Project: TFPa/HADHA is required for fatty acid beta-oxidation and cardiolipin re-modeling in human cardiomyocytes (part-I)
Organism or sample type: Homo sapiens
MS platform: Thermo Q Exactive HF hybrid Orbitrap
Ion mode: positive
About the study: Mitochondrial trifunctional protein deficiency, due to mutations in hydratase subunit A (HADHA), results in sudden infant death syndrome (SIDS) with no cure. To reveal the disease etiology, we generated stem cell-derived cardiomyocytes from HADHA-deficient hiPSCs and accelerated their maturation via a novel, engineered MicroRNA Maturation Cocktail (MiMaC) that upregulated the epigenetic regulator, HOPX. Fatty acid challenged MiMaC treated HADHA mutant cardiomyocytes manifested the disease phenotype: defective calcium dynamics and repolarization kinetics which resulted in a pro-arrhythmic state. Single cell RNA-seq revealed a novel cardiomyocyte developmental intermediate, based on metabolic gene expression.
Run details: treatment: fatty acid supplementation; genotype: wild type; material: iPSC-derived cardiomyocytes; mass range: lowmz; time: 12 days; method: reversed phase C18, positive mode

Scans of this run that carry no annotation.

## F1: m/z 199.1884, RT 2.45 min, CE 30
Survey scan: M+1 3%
[199.189, 1.000]
[74.097, 0.021]
[164.151, 0.013]
[83.085, 0.013]
[80.948, 0.013]
[100.075, 0.010]

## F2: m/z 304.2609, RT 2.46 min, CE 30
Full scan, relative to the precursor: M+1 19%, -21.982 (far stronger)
[304.261, 1.000]
[76.062, 0.009]

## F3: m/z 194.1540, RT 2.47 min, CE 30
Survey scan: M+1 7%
[194.154, 1.000]
[135.044, 0.063]
[104.070, 0.013]
[98.060, 0.012]

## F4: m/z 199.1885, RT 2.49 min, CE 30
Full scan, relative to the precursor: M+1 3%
[199.189, 1.000]
[74.096, 0.021]
[80.948, 0.013]

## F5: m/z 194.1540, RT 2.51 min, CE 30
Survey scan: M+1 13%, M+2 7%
[194.154, 1.000]
[135.044, 0.058]
[98.060, 0.012]

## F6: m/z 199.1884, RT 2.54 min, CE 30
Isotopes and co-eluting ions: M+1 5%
[199.189, 1.000]
[80.948, 0.019]
[74.097, 0.018]
[82.945, 0.009]
[100.075, 0.008]
[83.085, 0.008]

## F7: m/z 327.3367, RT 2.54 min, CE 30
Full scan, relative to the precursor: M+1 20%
[80.948, 1.000]
[220.209, 0.465]

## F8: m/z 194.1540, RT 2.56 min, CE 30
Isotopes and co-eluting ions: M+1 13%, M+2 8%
[194.154, 1.000]
[135.044, 0.058]
[98.060, 0.014]
[84.044, 0.008]

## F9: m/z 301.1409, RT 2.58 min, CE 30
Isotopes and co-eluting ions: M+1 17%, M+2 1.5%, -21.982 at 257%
[301.141, 1.000]

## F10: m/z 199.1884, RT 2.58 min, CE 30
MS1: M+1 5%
[199.189, 1.000]
[80.948, 0.020]
[74.096, 0.018]
[82.945, 0.010]
[100.075, 0.008]

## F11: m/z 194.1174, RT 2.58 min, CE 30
[194.120, 1.000]
[135.044, 0.318]
[98.060, 0.074]

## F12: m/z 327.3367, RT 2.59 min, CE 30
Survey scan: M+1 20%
[219.003, 1.000]
[80.948, 0.873]
[308.855, 0.723]

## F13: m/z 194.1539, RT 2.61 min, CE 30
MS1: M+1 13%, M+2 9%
[194.154, 1.000]
[135.044, 0.061]
[98.060, 0.016]

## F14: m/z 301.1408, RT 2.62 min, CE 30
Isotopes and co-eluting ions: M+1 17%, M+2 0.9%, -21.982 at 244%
[301.141, 1.000]
[217.824, 0.007]

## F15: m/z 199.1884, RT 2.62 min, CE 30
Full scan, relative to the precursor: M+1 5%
[199.189, 1.000]
[74.096, 0.023]
[80.948, 0.021]
[100.075, 0.008]

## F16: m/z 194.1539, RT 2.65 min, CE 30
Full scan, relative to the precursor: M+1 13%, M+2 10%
[194.154, 1.000]
[135.044, 0.061]
[98.060, 0.015]

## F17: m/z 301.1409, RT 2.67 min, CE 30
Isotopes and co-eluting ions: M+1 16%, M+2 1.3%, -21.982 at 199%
[301.141, 1.000]
[217.931, 0.006]

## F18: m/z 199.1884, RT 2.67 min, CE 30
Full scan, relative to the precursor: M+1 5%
[199.189, 1.000]
[74.096, 0.026]
[80.948, 0.020]
[100.076, 0.014]
[82.945, 0.010]

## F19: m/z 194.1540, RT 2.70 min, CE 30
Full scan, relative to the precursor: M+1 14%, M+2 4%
[194.154, 1.000]
[135.044, 0.055]
[98.060, 0.014]
[104.071, 0.008]

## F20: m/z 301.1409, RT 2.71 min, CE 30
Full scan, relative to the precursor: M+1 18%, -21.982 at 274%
[301.141, 1.000]
[245.076, 0.005]

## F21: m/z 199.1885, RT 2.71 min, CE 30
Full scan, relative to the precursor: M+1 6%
[199.189, 1.000]
[74.096, 0.023]
[80.948, 0.019]
[100.076, 0.009]
[82.945, 0.009]

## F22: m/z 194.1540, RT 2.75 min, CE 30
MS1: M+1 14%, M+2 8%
[194.154, 1.000]
[135.044, 0.063]
[98.060, 0.013]

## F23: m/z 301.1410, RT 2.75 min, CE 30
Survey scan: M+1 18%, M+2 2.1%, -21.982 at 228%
[301.141, 1.000]

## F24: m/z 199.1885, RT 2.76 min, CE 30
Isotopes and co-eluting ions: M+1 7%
[199.189, 1.000]
[74.096, 0.024]
[80.948, 0.022]
[82.945, 0.011]
[100.076, 0.008]

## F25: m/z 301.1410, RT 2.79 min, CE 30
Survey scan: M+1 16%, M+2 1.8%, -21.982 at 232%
[301.141, 1.000]
[217.692, 0.012]

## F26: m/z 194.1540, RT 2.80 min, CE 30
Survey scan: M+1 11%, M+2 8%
[194.154, 1.000]
[135.044, 0.061]
[98.060, 0.015]
[104.070, 0.007]

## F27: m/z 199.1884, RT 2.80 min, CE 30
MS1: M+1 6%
[199.189, 1.000]
[80.948, 0.023]
[74.096, 0.022]
[100.076, 0.011]
[82.945, 0.008]

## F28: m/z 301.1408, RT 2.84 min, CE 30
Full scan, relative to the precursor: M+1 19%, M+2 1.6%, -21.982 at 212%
[301.141, 1.000]

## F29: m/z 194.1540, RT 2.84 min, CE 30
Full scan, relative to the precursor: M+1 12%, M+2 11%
[194.154, 1.000]
[135.044, 0.052]
[98.060, 0.010]

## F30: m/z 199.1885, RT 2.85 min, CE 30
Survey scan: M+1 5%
[199.189, 1.000]
[74.096, 0.020]
[80.948, 0.019]
[100.075, 0.009]
[82.945, 0.009]
